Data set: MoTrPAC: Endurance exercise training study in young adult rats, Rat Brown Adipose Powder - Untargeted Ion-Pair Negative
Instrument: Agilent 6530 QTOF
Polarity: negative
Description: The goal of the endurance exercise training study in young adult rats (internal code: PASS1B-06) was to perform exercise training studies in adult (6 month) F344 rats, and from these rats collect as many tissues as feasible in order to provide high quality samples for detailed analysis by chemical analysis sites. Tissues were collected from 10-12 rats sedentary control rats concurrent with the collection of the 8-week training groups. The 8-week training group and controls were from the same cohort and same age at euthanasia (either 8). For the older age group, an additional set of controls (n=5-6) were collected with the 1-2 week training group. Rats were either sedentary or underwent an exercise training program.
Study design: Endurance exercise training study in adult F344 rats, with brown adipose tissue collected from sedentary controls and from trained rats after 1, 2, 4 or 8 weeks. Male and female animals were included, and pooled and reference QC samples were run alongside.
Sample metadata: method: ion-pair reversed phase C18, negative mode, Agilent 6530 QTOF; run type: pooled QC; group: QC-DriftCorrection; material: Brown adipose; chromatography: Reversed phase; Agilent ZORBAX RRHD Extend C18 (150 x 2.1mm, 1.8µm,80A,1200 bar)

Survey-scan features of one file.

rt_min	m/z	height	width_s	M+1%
1.12	974.917	6.4e4	6	30
1.12	630.920	6.0e4	7	18
1.12	810.905	6.0e4	7	22
1.12	156.996	5.6e4	7	-
1.12	1056.923	5.3e4	6	28
1.12	59.016	4.7e4	11	-
1.12	1040.947	4.3e4	7	28
1.12	990.890	4.2e4	7	26
1.12	1072.896	3.7e4	7	31
1.12	239.001	3.6e4	7	-
1.12	1138.927	3.4e4	7	36
1.12	728.900	3.3e4	7	-
1.12	908.885	3.1e4	6	-
1.12	1154.902	3.1e4	7	-
1.12	764.982	2.7e4	8	-
1.12	1122.951	2.6e4	7	35
1.12	502.991	2.5e4	9	15
1.12	450.935	2.2e4	7	-
1.12	1088.871	2.1e4	7	-
1.12	1170.878	2.1e4	6	-
1.12	910.886	2.0e4	6	-
1.12	826.881	1.9e4	7	-
1.12	1156.902	1.9e4	6	-
1.12	730.899	1.7e4	7	-
1.12	1172.880	1.6e4	6	-
1.12	1006.866	1.6e4	6	-
1.12	943.969	1.3e4	7	-
1.12	1008.866	1.1e4	6	-
1.12	811.026	1.1e4	6	-
1.13	223.026	5.2e4	7	8
1.13	877.053	2.5e4	6	-
1.13	795.051	2.5e4	6	-
1.13	337.101	2.4e4	6	-
1.13	615.065	2.1e4	6	-
1.13	959.057	1.9e4	6	-
1.13	975.032	1.8e4	6	-
1.13	713.044	1.5e4	6	-
1.13	404.014	1.4e4	7	-
1.13	1057.036	1.4e4	6	-
1.13	1041.061	1.4e4	6	-
1.13	1139.040	1.2e4	6	-
1.18	156.991	2.8e4	3	-
1.20	220.119	8.5e4	3	-
1.20	146.082	3.0e4	3	-
1.22	179.056	2.1e4	4	-
1.22	104.036	2.0e4	3	-
1.23	410.128	1.0e5	3	15
1.23	145.062	7.5e4	4	6
1.23	285.113	3.4e4	3	-
1.23	316.117	2.8e4	4	14
1.23	667.230	2.4e4	3	-
1.23	402.165	1.7e4	3	-
1.23	214.049	1.6e4	4	-
1.23	306.167	1.2e4	3	-
1.23	242.080	1.2e4	5	-
1.25	381.110	9.2e4	5	16
1.25	660.157	5.8e4	3	24
1.25	785.171	4.0e4	3	-
1.25	910.186	3.4e4	3	28
1.25	1035.201	3.0e4	3	31
1.25	1160.215	2.6e4	3	-
1.25	1042.274	1.7e4	3	-
1.25	535.142	1.2e4	3	-
1.27	499.052	1.7e5	5	14
1.27	874.096	1.6e5	4	25
1.27	749.081	1.5e5	4	20
1.27	999.110	1.2e5	4	28
1.27	624.066	1.1e5	4	18
1.27	1124.124	9.3e4	4	-
1.27	756.153	5.1e4	4	-
1.27	1126.122	5.1e4	4	-
1.27	1131.195	4.6e4	4	49
1.27	881.166	4.5e4	4	-
1.27	1006.181	4.0e4	4	-
1.27	964.136	1.6e4	4	-
1.27	839.121	1.5e4	4	26
1.27	589.093	1.4e4	4	19
1.27	1008.179	1.4e4	4	-
1.27	758.150	1.2e4	4	-
1.28	124.008	3.5e5	8	3
1.28	249.023	2.2e5	6	7
1.28	880.151	7.3e4	3	-
1.28	79.958	3.0e4	8	-
1.28	374.037	1.8e4	6	10
1.30	630.122	1.1e5	4	-
1.30	505.107	1.0e5	4	-
1.30	886.206	6.5e4	4	41
1.30	755.136	6.0e4	3	-
1.30	761.191	3.2e4	3	-
1.30	637.188	2.7e4	4	-
1.30	762.205	1.8e4	4	-
1.30	507.107	1.8e4	3	-
1.30	364.092	1.7e4	6	-
1.32	636.177	8.2e4	4	-
1.32	511.162	6.7e4	4	20
1.32	892.260	3.6e4	4	40
1.32	380.092	3.0e4	4	-
1.32	773.301	2.0e4	3	34
1.32	767.244	1.9e4	3	-
1.32	387.165	1.2e4	5	-
1.33	779.355	1.1e5	4	31
1.33	88.041	6.5e4	5	3
1.33	367.107	3.4e4	4	12
1.33	648.286	3.2e4	4	29
1.33	452.139	2.2e4	3	-
1.33	386.147	2.1e4	4	-
1.33	517.216	1.8e4	4	-
1.33	427.128	1.5e4	4	-
1.33	654.341	1.1e4	4	-
1.33	310.126	1.1e4	5	18
1.35	130.063	6.2e4	5	7
1.35	851.402	2.9e4	3	-
1.35	595.318	2.7e4	4	-
1.35	397.117	1.9e4	4	-
1.35	589.263	1.6e4	4	-
1.37	228.082	2.8e4	4	-
1.37	353.097	1.9e4	4	-
1.38	125.018	2.3e4	4	-
1.40	255.110	2.0e4	4	-
1.40	369.100	1.7e4	4	-
1.40	173.093	1.1e4	4	-
1.42	140.012	3.6e4	7	-
1.42	323.078	1.6e4	6	-
1.42	242.079	1.6e4	7	-
1.42	281.031	1.1e4	5	-
1.43	116.072	2.8e4	7	7
1.43	78.959	1.6e4	6	-
1.58	980.017	3.9e5	3	23
1.58	1037.930	4.7e4	3	36
1.58	982.992	3.5e4	3	20
1.58	955.971	1.5e4	5	-
1.58	1051.945	1.1e4	8	33
1.58	966.001	1.1e4	5	-
1.73	111.020	1.6e4	7	-
1.80	148.044	2.1e4	8	12
1.80	230.047	1.3e4	9	15
1.80	306.033	1.2e4	10	11
1.80	319.077	1.2e4	7	15
1.81	375.134	1.3e4	7	20
1.83	226.084	1.2e4	10	11
1.91	141.017	1.2e4	28	-
1.93	234.976	1.2e4	31	-
2.00	381.010	1.2e4	18	-
2.00	463.013	1.1e4	19	-
2.06	217.004	2.3e4	20	11
2.08	299.007	1.4e4	19	-
2.18	383.124	1.2e4	8	17
2.20	180.067	3.7e4	8	11
2.21	283.164	2.0e4	7	-
2.21	333.143	1.8e4	7	17
2.25	151.026	4.2e4	13	9
2.33	370.080	1.3e4	25	18
2.36	288.077	1.7e4	23	-
2.36	212.091	1.5e4	12	-
2.38	359.150	2.1e4	10	-
2.38	512.226	1.7e4	10	28
2.40	283.164	6.0e4	8	16
2.40	243.062	5.6e4	12	12
2.40	436.242	3.7e4	6	15
2.40	130.088	3.4e4	8	8
2.40	430.224	3.1e4	8	20
2.40	583.300	2.1e4	6	29
2.40	589.319	2.0e4	6	23
2.40	289.184	1.9e4	8	-
2.40	365.169	1.9e4	9	18
2.40	448.196	1.7e4	6	28
2.40	601.272	1.3e4	6	33
2.40	380.177	1.2e4	7	-
2.40	442.261	1.2e4	8	17
2.40	377.123	1.1e4	8	23
2.41	374.157	6.0e4	8	20
2.41	518.245	1.5e4	9	21
2.41	130.944	1.4e4	16	16
2.41	530.199	1.3e4	8	25
2.41	396.139	1.2e4	11	21
2.41	665.303	1.1e4	8	30
2.41	459.126	1.1e4	10	24
2.45	441.153	1.5e4	12	19
2.45	117.929	1.2e4	14	-
2.46	116.929	8.6e4	16	-
2.60	299.006	1.1e4	21	-
2.61	217.003	2.3e4	19	10
2.66	234.976	1.3e4	27	10
3.23	216.854	1.0e4	26	-
3.63	267.074	1.6e4	7	13
3.73	315.081	2.7e4	10	15
3.74	245.971	2.0e4	7	19
3.74	331.046	1.7e4	9	15
3.76	183.971	2.0e4	6	17
3.81	146.046	3.6e4	12	-
3.86	116.929	3.0e4	11	-
3.86	267.074	1.2e4	7	15
4.13	217.003	1.3e4	25	-
4.16	980.018	3.2e5	3	22
4.16	1037.931	9.1e4	3	32
4.16	1051.946	2.1e4	4	35
4.16	1079.941	1.6e4	5	-
4.19	158.939	1.1e4	25	-
4.39	167.021	2.1e4	9	10
4.44	183.016	1.4e4	9	-
